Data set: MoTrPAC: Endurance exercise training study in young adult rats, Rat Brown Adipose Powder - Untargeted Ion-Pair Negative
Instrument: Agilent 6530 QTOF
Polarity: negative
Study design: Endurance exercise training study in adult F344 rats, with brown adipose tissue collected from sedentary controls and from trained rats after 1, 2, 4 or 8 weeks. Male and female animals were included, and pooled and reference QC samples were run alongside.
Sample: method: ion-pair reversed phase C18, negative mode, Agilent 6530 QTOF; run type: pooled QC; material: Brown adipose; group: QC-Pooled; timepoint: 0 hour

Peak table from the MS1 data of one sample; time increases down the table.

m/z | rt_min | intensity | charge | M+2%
1116.996 | 14.28 | 4.0e3 | 1 | -
295.215 | 14.28 | 3.9e3 | - | -
992.254 | 14.28 | 3.6e3 | 1 | -
1078.003 | 14.28 | 3.5e3 | - | -
992.007 | 14.28 | 3.0e3 | - | -
1196.015 | 14.28 | 3.0e3 | - | -
1028.993 | 14.28 | 3.0e3 | - | -
995.992 | 14.28 | 2.8e3 | 1 | -
1186.009 | 14.28 | 2.7e3 | - | -
516.233 | 14.28 | 2.7e3 | - | -
498.275 | 14.28 | 2.0e3 | - | -
686.177 | 14.28 | 2.0e3 | - | -
901.997 | 14.28 | 1.9e3 | - | -
572.287 | 14.30 | 5.3e3 | 1 | 32
332.176 | 14.30 | 4.1e3 | 1 | -
132.919 | 14.30 | 3.9e3 | - | -
1102.007 | 14.30 | 3.4e3 | - | -
1191.001 | 14.30 | 3.4e3 | - | -
1086.005 | 14.30 | 3.2e3 | - | -
1016.000 | 14.30 | 3.0e3 | 1 | 94
1072.996 | 14.30 | 3.0e3 | - | -
1048.994 | 14.30 | 3.0e3 | - | -
1096.016 | 14.30 | 2.9e3 | - | -
994.995 | 14.30 | 2.6e3 | - | -
585.325 | 14.30 | 2.6e3 | - | -
955.997 | 14.30 | 2.2e3 | - | -
970.004 | 14.30 | 2.1e3 | - | -
988.988 | 14.30 | 2.1e3 | - | -
906.984 | 14.30 | 1.9e3 | - | -
389.293 | 14.32 | 5.5e3 | - | -
1112.008 | 14.32 | 4.1e3 | - | -
1197.000 | 14.32 | 3.7e3 | 1 | -
1167.000 | 14.32 | 3.4e3 | 1 | 106
1194.011 | 14.32 | 3.3e3 | - | -
1062.003 | 14.32 | 3.3e3 | - | -
1116.007 | 14.32 | 3.0e3 | - | -
988.000 | 14.32 | 2.8e3 | - | -
989.999 | 14.32 | 2.7e3 | - | -
1006.989 | 14.32 | 2.5e3 | - | -
378.213 | 14.32 | 2.1e3 | - | -
1037.986 | 14.33 | 5.5e3 | - | -
266.200 | 14.33 | 4.2e3 | - | -
1104.006 | 14.33 | 3.6e3 | - | -
1045.997 | 14.33 | 3.5e3 | - | -
1080.004 | 14.33 | 3.5e3 | - | -
1012.000 | 14.33 | 3.5e3 | - | -
1074.005 | 14.33 | 3.3e3 | - | -
1108.010 | 14.33 | 3.3e3 | - | -
1054.002 | 14.33 | 3.3e3 | - | -
1178.009 | 14.33 | 3.1e3 | - | -
1136.008 | 14.33 | 3.0e3 | - | -
1124.996 | 14.33 | 3.0e3 | - | -
1060.003 | 14.33 | 3.0e3 | - | -
498.271 | 14.33 | 3.0e3 | - | -
1048.005 | 14.33 | 3.0e3 | - | -
1120.005 | 14.33 | 3.0e3 | - | -
329.192 | 14.33 | 2.9e3 | - | -
1052.993 | 14.33 | 2.7e3 | - | -
1023.995 | 14.33 | 2.5e3 | 1 | -
527.292 | 14.33 | 2.5e3 | - | -
981.994 | 14.33 | 2.4e3 | - | -
986.002 | 14.33 | 2.3e3 | - | -
999.998 | 14.33 | 2.3e3 | - | -
956.988 | 14.33 | 2.1e3 | - | -
946.985 | 14.33 | 2.0e3 | - | -
376.200 | 14.35 | 5.2e3 | - | -
544.259 | 14.35 | 3.9e3 | - | -
972.230 | 14.35 | 3.5e3 | 1 | -
1192.009 | 14.35 | 3.4e3 | - | -
1096.002 | 14.35 | 3.4e3 | - | -
1080.991 | 14.35 | 3.3e3 | - | -
1094.007 | 14.35 | 3.3e3 | - | -
1084.005 | 14.35 | 3.3e3 | - | -
1034.000 | 14.35 | 3.2e3 | - | -
1064.001 | 14.35 | 3.2e3 | - | -
1098.005 | 14.35 | 3.2e3 | - | -
1069.996 | 14.35 | 3.1e3 | - | -
1128.005 | 14.35 | 3.0e3 | 1 | -
1182.012 | 14.35 | 3.0e3 | - | -
1078.995 | 14.35 | 3.0e3 | - | -
971.998 | 14.35 | 2.7e3 | - | -
1162.995 | 14.35 | 2.6e3 | - | -
970.985 | 14.35 | 2.6e3 | - | -
1111.000 | 14.35 | 2.5e3 | - | -
744.920 | 14.37 | 3.9e3 | - | -
1100.005 | 14.37 | 3.4e3 | - | -
560.255 | 14.37 | 3.2e3 | - | -
1110.015 | 14.37 | 3.1e3 | - | -
1025.996 | 14.37 | 3.0e3 | - | -
1172.011 | 14.37 | 2.9e3 | - | -
1003.992 | 14.37 | 2.8e3 | - | -
954.002 | 14.37 | 2.7e3 | - | -
993.999 | 14.37 | 2.6e3 | - | -
958.000 | 14.37 | 2.5e3 | - | -
965.996 | 14.37 | 2.4e3 | - | -
933.997 | 14.37 | 2.1e3 | - | -
944.976 | 14.37 | 2.0e3 | - | -
960.988 | 14.37 | 2.0e3 | - | -
435.085 | 14.38 | 6.9e3 | - | -
605.032 | 14.38 | 6.1e3 | - | -
520.058 | 14.38 | 5.7e3 | - | -
538.276 | 14.38 | 5.2e3 | - | -
774.980 | 14.38 | 5.0e3 | - | -
690.007 | 14.38 | 4.9e3 | - | -
307.146 | 14.38 | 4.3e3 | - | -
983.975 | 14.38 | 4.2e3 | 1 | -
1132.014 | 14.38 | 3.4e3 | - | -
1058.007 | 14.38 | 3.4e3 | - | -
1154.010 | 14.38 | 3.2e3 | - | -
1068.006 | 14.38 | 3.2e3 | - | -
1156.010 | 14.38 | 3.2e3 | - | -
1106.006 | 14.38 | 3.2e3 | 1 | -
1088.007 | 14.38 | 3.1e3 | - | -
1056.003 | 14.38 | 3.0e3 | - | -
1180.011 | 14.38 | 3.0e3 | - | -
1114.994 | 14.38 | 3.0e3 | - | -
1022.000 | 14.38 | 3.0e3 | - | -
1029.999 | 14.38 | 3.0e3 | - | -
991.997 | 14.38 | 2.7e3 | - | -
1027.997 | 14.38 | 2.6e3 | - | -
963.995 | 14.38 | 2.5e3 | - | -
951.993 | 14.38 | 2.4e3 | - | -
925.998 | 14.38 | 1.9e3 | - | -
1092.006 | 14.40 | 3.6e3 | - | -
1138.008 | 14.40 | 3.5e3 | - | -
1052.003 | 14.40 | 3.5e3 | - | -
1110.005 | 14.40 | 3.4e3 | - | -
1142.008 | 14.40 | 3.4e3 | - | -
1158.009 | 14.40 | 3.3e3 | - | -
1160.009 | 14.40 | 3.1e3 | - | -
1164.010 | 14.40 | 3.1e3 | - | -
1014.000 | 14.40 | 3.0e3 | - | -
1090.003 | 14.40 | 3.0e3 | - | -
1009.995 | 14.40 | 2.9e3 | - | -
1170.015 | 14.40 | 2.9e3 | - | -
1020.000 | 14.40 | 2.9e3 | - | -
755.215 | 14.40 | 2.8e3 | - | -
568.299 | 14.40 | 2.7e3 | - | -
585.268 | 14.40 | 2.5e3 | - | -
1008.000 | 14.40 | 2.5e3 | - | -
945.987 | 14.40 | 2.2e3 | - | -
859.976 | 14.40 | 2.2e3 | - | -
959.999 | 14.40 | 2.2e3 | - | -
927.994 | 14.40 | 2.1e3 | - | -
978.979 | 14.40 | 2.0e3 | - | -
925.161 | 14.40 | 2.0e3 | - | -
1035.001 | 14.40 | 2.0e3 | - | -
440.143 | 14.42 | 4.2e3 | - | -
309.141 | 14.42 | 4.0e3 | - | -
1176.011 | 14.42 | 3.4e3 | - | -
1188.011 | 14.42 | 3.1e3 | - | -
567.295 | 14.42 | 3.0e3 | - | -
1072.004 | 14.42 | 3.0e3 | - | -
1076.005 | 14.42 | 2.8e3 | - | -
1018.271 | 14.42 | 2.7e3 | 1 | -
943.994 | 14.42 | 2.3e3 | - | -
996.993 | 14.42 | 2.1e3 | - | -
940.001 | 14.42 | 2.0e3 | 1 | -
503.297 | 14.43 | 7.3e3 | - | -
379.142 | 14.43 | 4.0e3 | - | -
496.290 | 14.43 | 3.9e3 | - | -
1126.006 | 14.43 | 3.6e3 | - | -
1140.006 | 14.43 | 3.3e3 | - | -
892.967 | 14.43 | 3.3e3 | 1 | -
1184.012 | 14.43 | 3.2e3 | - | -
1144.010 | 14.43 | 3.0e3 | - | -
1042.004 | 14.43 | 2.9e3 | - | -
969.996 | 14.43 | 2.5e3 | - | -
566.291 | 14.43 | 2.3e3 | - | -
961.994 | 14.43 | 2.3e3 | - | -
948.240 | 14.45 | 6.5e3 | 1 | -
520.268 | 14.45 | 5.5e3 | - | -
358.192 | 14.45 | 5.3e3 | - | -
1042.141 | 14.45 | 4.2e3 | 1 | 28
1174.010 | 14.45 | 3.6e3 | - | -
1122.006 | 14.45 | 3.5e3 | - | -
1134.006 | 14.45 | 3.3e3 | - | -
1070.005 | 14.45 | 3.3e3 | - | -
1190.013 | 14.45 | 3.2e3 | - | -
1082.005 | 14.45 | 3.1e3 | - | -
1152.009 | 14.45 | 3.0e3 | - | -
365.220 | 14.45 | 2.8e3 | - | -
1005.999 | 14.45 | 2.7e3 | - | -
648.313 | 14.45 | 2.5e3 | - | -
973.999 | 14.45 | 2.4e3 | - | -
964.991 | 14.45 | 2.2e3 | - | -
937.989 | 14.45 | 2.1e3 | - | -
967.998 | 14.45 | 2.1e3 | - | -
796.491 | 14.45 | 2.0e3 | - | -
551.299 | 14.45 | 2.0e3 | - | -
787.220 | 14.47 | 8.3e3 | 1 | 14
503.363 | 14.47 | 8.3e3 | 1 | -
976.942 | 14.47 | 7.7e3 | - | -
617.272 | 14.47 | 7.5e3 | 1 | 20
872.195 | 14.47 | 6.6e3 | 1 | -
595.291 | 14.47 | 6.3e3 | - | -
702.246 | 14.47 | 6.2e3 | 1 | -
957.169 | 14.47 | 6.1e3 | 1 | -
1061.916 | 14.47 | 6.0e3 | - | -
1146.886 | 14.47 | 4.9e3 | - | -
1127.116 | 14.47 | 3.9e3 | 1 | -
1148.012 | 14.47 | 3.4e3 | - | -
975.997 | 14.47 | 3.0e3 | - | -
1150.012 | 14.47 | 3.0e3 | - | -
1044.002 | 14.47 | 2.9e3 | - | -
632.256 | 14.47 | 2.3e3 | - | -
1165.009 | 14.47 | 2.2e3 | - | -
1113.006 | 14.47 | 2.2e3 | - | -
949.990 | 14.47 | 2.1e3 | - | -
970.217 | 14.47 | 2.1e3 | - | -
919.993 | 14.47 | 1.9e3 | - | -
891.965 | 14.48 | 9.1e3 | - | -
1026.001 | 14.48 | 2.7e3 | - | -
1001.999 | 14.48 | 2.7e3 | - | -
998.000 | 14.48 | 2.5e3 | - | -
130.939 | 14.50 | 8.8e3 | - | -
794.922 | 14.50 | 5.1e3 | - | -
472.321 | 14.50 | 3.7e3 | 1 | -
1040.003 | 14.50 | 2.9e3 | - | -
931.986 | 14.50 | 2.2e3 | - | -
1087.005 | 14.50 | 2.2e3 | - | -
402.218 | 14.52 | 7.2e3 | 1 | -
496.296 | 14.52 | 4.8e3 | 1 | -
929.991 | 14.52 | 2.0e3 | - | -
1044.293 | 14.53 | 6.5e3 | 1 | 21
291.186 | 14.53 | 3.6e3 | - | -
1146.009 | 14.53 | 3.2e3 | - | -
987.993 | 14.53 | 2.3e3 | - | -
1150.006 | 14.53 | 2.1e3 | - | -
1066.277 | 14.53 | 2.1e3 | - | -
979.980 | 14.55 | 6.9e3 | - | -
388.232 | 14.55 | 5.8e3 | - | -
564.295 | 14.55 | 5.7e3 | - | -
1047.995 | 14.55 | 3.0e3 | - | -
1166.005 | 14.55 | 2.9e3 | - | -
498.326 | 14.55 | 2.5e3 | - | -
974.256 | 14.57 | 4.4e3 | 1 | -
283.230 | 14.57 | 4.2e3 | - | -
581.315 | 14.57 | 3.6e3 | 1 | -
1057.995 | 14.57 | 2.9e3 | - | -
768.212 | 14.58 | 5.0e3 | - | -
853.183 | 14.58 | 4.0e3 | - | -
938.157 | 14.58 | 2.8e3 | - | -
570.308 | 14.58 | 2.3e3 | - | -
822.585 | 14.58 | 2.1e3 | 1 | -
917.985 | 14.58 | 2.1e3 | - | -
299.145 | 14.58 | 2.1e3 | - | -
1164.994 | 14.58 | 2.0e3 | - | -
683.236 | 14.60 | 9.3e3 | 1 | 19
529.315 | 14.60 | 7.1e3 | - | -
1075.956 | 14.60 | 4.1e3 | - | -
489.350 | 14.60 | 4.0e3 | 1 | -
494.311 | 14.60 | 3.6e3 | - | -
1160.911 | 14.60 | 3.0e3 | - | -
810.571 | 14.60 | 3.0e3 | - | -
907.988 | 14.60 | 2.2e3 | - | -
384.210 | 14.60 | 2.2e3 | - | -
518.253 | 14.62 | 7.5e3 | 1 | -
990.960 | 14.62 | 6.4e3 | - | -
565.313 | 14.62 | 2.4e3 | 1 | -
688.203 | 14.62 | 2.3e3 | - | -
402.281 | 14.62 | 2.2e3 | - | -
995.401 | 14.62 | 2.1e3 | - | -
527.310 | 14.62 | 2.0e3 | - | -
554.283 | 14.62 | 2.0e3 | - | -
745.444 | 14.63 | 8.8e3 | 1 | -
905.982 | 14.63 | 8.5e3 | - | -
227.195 | 14.63 | 7.7e3 | - | -
505.330 | 14.63 | 6.2e3 | - | -
279.155 | 14.63 | 4.8e3 | - | -
844.921 | 14.63 | 4.7e3 | - | -
767.426 | 14.63 | 4.5e3 | 1 | -
1155.153 | 14.63 | 4.1e3 | - | -
280.148 | 14.63 | 3.5e3 | - | -
374.157 | 14.63 | 3.1e3 | - | -
754.499 | 14.63 | 3.0e3 | - | -
631.289 | 14.63 | 2.2e3 | - | -
1071.181 | 14.63 | 2.1e3 | 1 | -
394.159 | 14.63 | 2.1e3 | - | -
568.083 | 14.63 | 1.9e3 | - | -
808.570 | 14.65 | 9.9e3 | 1 | -
900.230 | 14.65 | 9.8e3 | 1 | -
646.309 | 14.65 | 8.1e3 | 1 | 16
824.529 | 14.65 | 6.0e3 | 1 | -
567.087 | 14.65 | 5.2e3 | - | -
652.061 | 14.65 | 5.0e3 | 1 | -
398.134 | 14.65 | 4.8e3 | - | -
611.360 | 14.65 | 3.7e3 | 1 | -
986.208 | 14.65 | 3.0e3 | - | -
752.472 | 14.65 | 2.8e3 | - | -
991.980 | 14.65 | 2.8e3 | - | -
602.313 | 14.65 | 2.2e3 | - | -
62.985 | 14.68 | 2.3e3 | - | -
529.287 | 14.72 | 8.7e3 | 1 | -
397.226 | 14.73 | 9.4e3 | - | -
474.343 | 14.73 | 5.1e3 | - | -
1116.025 | 14.75 | 2.1e3 | - | -
1170.028 | 14.75 | 2.0e3 | - | -
558.289 | 14.78 | 2.3e3 | - | -
911.753 | 14.78 | 2.0e3 | - | -
542.301 | 14.78 | 2.0e3 | - | -
557.420 | 14.80 | 5.6e3 | - | -
681.258 | 14.80 | 3.8e3 | - | -
714.229 | 14.80 | 2.3e3 | - | -
435.236 | 14.82 | 9.0e3 | - | -
545.270 | 14.82 | 6.4e3 | - | -
535.239 | 14.85 | 4.5e3 | - | -
605.245 | 14.85 | 4.2e3 | 1 | -
576.377 | 14.85 | 3.8e3 | - | -
734.410 | 14.85 | 3.6e3 | - | -
726.145 | 14.85 | 3.3e3 | - | -
640.284 | 14.85 | 3.0e3 | - | -
494.331 | 14.85 | 2.4e3 | - | -
810.235 | 14.85 | 2.1e3 | - | -
489.366 | 14.85 | 1.9e3 | - | -
673.356 | 14.87 | 7.6e3 | 1 | 20
407.188 | 14.87 | 7.0e3 | - | -
592.252 | 14.87 | 6.7e3 | - | -
225.186 | 14.87 | 5.4e3 | - | -
378.158 | 14.87 | 5.2e3 | - | -
313.170 | 14.87 | 4.9e3 | - | -
758.333 | 14.87 | 4.3e3 | 1 | -
818.501 | 14.87 | 4.2e3 | 1 | -
979.493 | 14.87 | 3.9e3 | - | -
645.311 | 14.87 | 3.3e3 | - | -
561.357 | 14.87 | 3.2e3 | - | -
132.924 | 14.87 | 2.9e3 | - | -
998.289 | 14.87 | 2.6e3 | - | -
868.552 | 14.87 | 2.6e3 | - | -
908.232 | 14.87 | 2.5e3 | - | -
852.582 | 14.87 | 2.4e3 | 1 | -
388.182 | 14.87 | 2.2e3 | - | -
819.387 | 14.87 | 2.2e3 | - | -
1001.469 | 14.87 | 2.1e3 | - | -
415.353 | 14.87 | 2.1e3 | - | -
843.311 | 14.88 | 4.6e3 | 1 | 23
823.255 | 14.88 | 4.2e3 | - | -
677.226 | 14.88 | 2.8e3 | - | -
453.259 | 14.90 | 9.6e3 | - | -
566.330 | 14.90 | 9.0e3 | 1 | -
390.264 | 14.90 | 8.2e3 | - | -
750.073 | 14.90 | 7.5e3 | 1 | -
531.349 | 14.90 | 6.9e3 | - | -
835.049 | 14.90 | 6.9e3 | 1 | -
366.264 | 14.90 | 5.5e3 | - | -
845.521 | 14.90 | 3.9e3 | - | -
581.120 | 14.90 | 3.8e3 | 1 | -
928.291 | 14.90 | 3.5e3 | 1 | -
929.494 | 14.90 | 3.5e3 | - | -
666.098 | 14.90 | 3.2e3 | - | -
1005.000 | 14.90 | 3.2e3 | 1 | -
1089.985 | 14.90 | 2.7e3 | - | -
430.263 | 14.90 | 2.1e3 | - | -
1098.246 | 14.90 | 1.9e3 | 1 | -
920.029 | 14.92 | 4.8e3 | - | -
588.315 | 14.92 | 3.7e3 | - | -
297.243 | 14.92 | 3.4e3 | - | -
467.311 | 14.92 | 3.0e3 | - | -
1013.269 | 14.92 | 2.7e3 | 1 | -
481.124 | 14.92 | 2.6e3 | - | -
367.215 | 14.92 | 2.1e3 | - | -
497.315 | 14.92 | 2.0e3 | - | -
594.302 | 14.93 | 2.3e3 | - | -
436.254 | 14.95 | 1.0e4 | 1 | -
892.517 | 14.95 | 7.2e3 | 1 | -
1002.321 | 14.95 | 6.3e3 | 1 | -
811.514 | 14.95 | 6.0e3 | - | -
850.469 | 14.95 | 5.9e3 | - | -
714.299 | 14.95 | 5.8e3 | - | -
694.235 | 14.95 | 4.3e3 | - | -
972.372 | 14.95 | 3.6e3 | - | -
435.212 | 14.95 | 3.3e3 | - | -
303.233 | 14.95 | 3.3e3 | - | -
779.211 | 14.95 | 2.9e3 | - | -
1026.321 | 14.95 | 2.8e3 | 1 | -
706.284 | 14.95 | 2.0e3 | - | -
205.084 | 14.95 | 2.0e3 | - | -
944.944 | 14.95 | 1.9e3 | - | -
279.233 | 14.97 | 8.5e3 | - | -
826.470 | 14.97 | 8.5e3 | 1 | -
953.496 | 14.97 | 5.9e3 | 1 | -
986.608 | 14.97 | 3.8e3 | - | -
482.350 | 14.97 | 3.8e3 | - | -
848.453 | 14.97 | 3.7e3 | - | -
1038.472 | 14.97 | 3.3e3 | - | -
1172.651 | 14.97 | 2.6e3 | - | -
1010.144 | 14.97 | 2.1e3 | - | -
755.212 | 14.98 | 7.9e3 | 1 | -
687.325 | 14.98 | 7.4e3 | 1 | -
1128.590 | 14.98 | 7.2e3 | 1 | -
945.232 | 14.98 | 6.6e3 | 1 | -
684.350 | 14.98 | 6.5e3 | 1 | -
840.189 | 14.98 | 5.2e3 | - | -
1030.209 | 14.98 | 4.1e3 | 1 | -
1001.564 | 14.98 | 3.8e3 | - | -
925.167 | 14.98 | 3.2e3 | - | -
446.288 | 14.98 | 3.1e3 | - | -
1115.185 | 14.98 | 3.0e3 | - | -
854.502 | 14.98 | 3.0e3 | 1 | -
1115.636 | 14.98 | 2.5e3 | - | -
